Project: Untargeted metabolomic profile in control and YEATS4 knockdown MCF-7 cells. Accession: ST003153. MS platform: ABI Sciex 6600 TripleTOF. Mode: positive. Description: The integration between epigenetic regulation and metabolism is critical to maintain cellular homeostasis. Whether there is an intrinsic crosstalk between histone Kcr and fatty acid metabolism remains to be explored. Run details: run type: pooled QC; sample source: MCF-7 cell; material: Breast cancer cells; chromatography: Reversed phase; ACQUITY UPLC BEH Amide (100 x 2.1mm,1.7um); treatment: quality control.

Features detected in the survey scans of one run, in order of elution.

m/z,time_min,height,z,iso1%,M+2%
568.165,7.84,2.5e3,-,-,-
565.158,7.84,1.9e3,-,-,-
645.322,7.85,3.7e3,-,-,-
1040.232,7.85,2.2e3,1,78,-
878.861,7.85,1.9e3,-,-,-
815.979,7.85,1.9e3,-,-,-
651.134,7.86,8.4e3,-,-,-
577.670,7.86,4.8e3,3,65,-
266.071,7.86,2.5e3,-,-,-
894.170,7.86,2.1e3,-,-,-
915.207,7.87,3.9e3,-,-,-
250.999,7.87,2.8e3,-,-,-
353.135,7.87,2.1e3,-,-,-
244.048,7.87,1.9e3,-,-,-
332.576,7.87,1.7e3,-,-,-
1092.036,7.88,8.3e3,-,-,-
264.060,7.88,7.3e3,-,-,-
1092.326,7.88,5.9e3,-,-,-
1094.362,7.88,5.5e3,-,-,-
83.012,7.88,5.0e3,-,-,-
1094.170,7.88,4.4e3,-,-,-
878.196,7.88,4.1e3,-,-,-
279.171,7.88,3.8e3,-,-,-
404.042,7.88,3.1e3,-,-,-
611.133,7.88,2.3e3,-,-,-
1094.555,7.88,2.0e3,-,-,-
243.084,7.88,1.8e3,-,-,-
304.108,7.88,1.7e3,-,-,-
577.174,7.88,1.6e3,-,-,-
955.404,7.89,1.3e4,2,110,-
1092.184,7.89,9.0e3,-,-,-
1091.885,7.89,8.9e3,-,-,-
869.493,7.89,4.9e3,-,-,-
309.106,7.89,4.3e3,-,-,-
1091.750,7.89,4.2e3,-,-,-
637.161,7.89,3.8e3,-,-,-
993.045,7.89,3.5e3,-,-,-
224.086,7.89,2.9e3,-,-,-
624.681,7.89,2.1e3,-,-,-
567.194,7.89,2.0e3,-,-,-
118.925,7.89,1.7e3,-,-,-
1092.469,7.89,1.6e3,-,-,-
394.103,7.90,1.3e4,1,19,-
1053.828,7.90,1.0e4,-,-,-
601.359,7.90,9.8e3,1,42,16
537.121,7.90,9.3e3,2,55,-
1073.235,7.90,7.6e3,1,50,26
628.375,7.90,7.2e3,2,82,-
565.164,7.90,3.6e3,1,30,-
548.111,7.90,3.5e3,-,-,-
562.335,7.90,3.2e3,-,-,-
934.407,7.90,3.1e3,1,57,-
1027.766,7.90,2.5e3,-,-,-
510.027,7.90,1.7e3,-,-,-
814.780,7.91,1.5e4,3,140,-
183.522,7.91,6.7e3,-,-,-
1157.414,7.91,5.8e3,1,57,-
665.143,7.91,3.2e3,-,-,-
936.010,7.91,2.8e3,2,152,-
936.523,7.91,2.3e3,-,-,-
775.247,7.91,1.8e3,-,-,-
872.258,7.91,1.5e3,-,-,-
941.401,7.92,8.2e3,-,-,-
941.642,7.92,7.3e3,-,-,-
568.158,7.92,2.6e3,-,-,-
264.057,7.93,7.1e3,1,22,-
179.054,7.93,3.6e3,-,-,-
322.091,7.93,2.7e3,-,-,-
900.479,7.93,2.2e3,-,-,-
389.138,7.93,2.2e3,-,-,-
958.970,7.93,1.7e3,2,68,-
258.119,7.94,8.4e3,-,-,-
1074.235,7.94,2.7e3,-,-,-
320.009,7.94,2.1e3,-,-,-
176.967,7.94,2.0e3,-,-,-
1102.504,7.94,1.5e3,-,-,-
896.155,7.95,7.2e3,3,139,-
742.232,7.95,4.0e3,1,38,-
530.002,7.95,3.9e3,-,-,-
698.410,7.95,3.0e3,-,-,-
450.038,7.95,2.8e3,-,-,-
207.065,7.95,1.8e3,-,-,-
266.073,7.95,1.7e3,-,-,-
807.798,7.96,1.3e4,3,78,-
927.508,7.96,1.2e4,-,-,-
927.130,7.96,1.0e4,2,148,-
1059.583,7.96,6.7e3,-,-,-
927.008,7.96,6.1e3,-,-,-
824.453,7.96,6.1e3,-,-,-
927.763,7.96,5.8e3,-,-,-
824.342,7.96,4.9e3,-,-,-
920.379,7.96,3.3e3,-,-,-
930.002,7.96,2.7e3,-,-,-
225.079,7.96,2.0e3,-,-,-
424.122,7.96,1.8e3,-,-,-
526.683,7.97,9.5e3,-,-,-
180.093,7.97,4.1e3,-,-,-
345.091,7.97,2.7e3,-,-,-
310.097,7.97,2.4e3,-,-,-
993.411,7.97,1.5e3,-,-,-
